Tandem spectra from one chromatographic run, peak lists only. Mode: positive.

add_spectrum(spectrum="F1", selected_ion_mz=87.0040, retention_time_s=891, mzs=np.array([76.999,84.016]), intensities=np.array([34,100]))

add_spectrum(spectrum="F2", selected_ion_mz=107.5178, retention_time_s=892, mzs=np.array([84.015,84.979,86.007,87.005,93.020,93.129,94.020,95.014,95.031,96.008,99.014,99.947,104.018,105.022,105.066]), intensities=np.array([22,6,37,12,100,6,10,38,7,8,7,3,6,8,5]))

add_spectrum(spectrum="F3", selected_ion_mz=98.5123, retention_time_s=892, mzs=np.array([77.999,85.923,86.006,87.004,87.042,88.008,88.024,90.945,95.012,96.009,97.009]), intensities=np.array([7,3,4,94,3,6,2,4,7,100,6]))

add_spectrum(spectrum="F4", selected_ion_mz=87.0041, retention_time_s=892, mzs=np.array([76.994,77.998,84.016,87.004]), intensities=np.array([29,55,100,45]))

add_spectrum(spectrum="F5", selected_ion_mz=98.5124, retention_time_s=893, mzs=np.array([77.997,82.996,86.005,87.004,90.947,95.013,96.009,96.114]), intensities=np.array([4,2,7,100,7,4,93,3]))

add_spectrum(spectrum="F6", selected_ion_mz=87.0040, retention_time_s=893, mzs=np.array([80.010,84.014,87.006]), intensities=np.array([18,100,55]))

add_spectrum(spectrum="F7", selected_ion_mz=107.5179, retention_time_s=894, mzs=np.array([77.019,80.011,84.014,86.006,87.005,93.020,95.011,96.025,97.009,97.955,98.023,105.030]), intensities=np.array([8,10,6,26,11,100,60,8,11,7,9,9]))

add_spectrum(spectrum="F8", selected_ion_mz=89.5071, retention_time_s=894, mzs=np.array([77.999,86.007,87.004,88.006]), intensities=np.array([6,10,100,4]))

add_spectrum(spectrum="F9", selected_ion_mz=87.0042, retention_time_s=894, mzs=np.array([84.013]), intensities=np.array([100]))

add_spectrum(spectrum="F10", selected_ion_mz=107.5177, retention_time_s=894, mzs=np.array([75.009,83.985,84.015,85.005,86.007,87.000,90.904,93.020,95.011,96.028,98.009,102.027,104.018]), intensities=np.array([10,7,9,10,48,12,7,100,26,20,11,8,9]))

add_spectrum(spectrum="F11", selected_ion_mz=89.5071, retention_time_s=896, mzs=np.array([77.998,86.007,87.004,88.005]), intensities=np.array([2,4,100,3]))

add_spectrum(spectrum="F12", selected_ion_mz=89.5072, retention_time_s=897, mzs=np.array([77.998,86.008,87.004,88.005]), intensities=np.array([8,11,100,3]))

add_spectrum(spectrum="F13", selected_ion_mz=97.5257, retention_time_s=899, mzs=np.array([77.999,85.008,86.007,87.005,88.007,90.885,90.948,93.021,95.012,95.955,96.010]), intensities=np.array([9,5,15,100,5,3,21,2,6,4,89]))

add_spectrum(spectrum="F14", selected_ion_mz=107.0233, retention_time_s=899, mzs=np.array([86.007,87.004,88.952,90.948,94.010,96.010,97.950,98.010,99.948,100.945,105.070]), intensities=np.array([47,100,5,22,4,63,7,6,35,10,4]))

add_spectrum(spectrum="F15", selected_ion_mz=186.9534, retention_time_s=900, mzs=np.array([84.959,94.904,98.974,105.934,114.974,116.985,118.941,119.952,136.958,143.960,144.972,161.972,163.942,163.968,163.985,164.986,181.028,181.951]), intensities=np.array([23,15,18,21,14,18,16,15,18,21,15,42,35,14,15,100,20,28]))

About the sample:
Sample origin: Mus musculus
Mass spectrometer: maXis
Treatment: high-fat diet
Extract: ethanol-water (9:1)
Method: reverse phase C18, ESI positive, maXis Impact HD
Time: 11 months
Material: feces
Genotype: Cd8a knockout
Strain: C57Bl/6
Antibiotics: none
Health: obese, CD8KO
Study: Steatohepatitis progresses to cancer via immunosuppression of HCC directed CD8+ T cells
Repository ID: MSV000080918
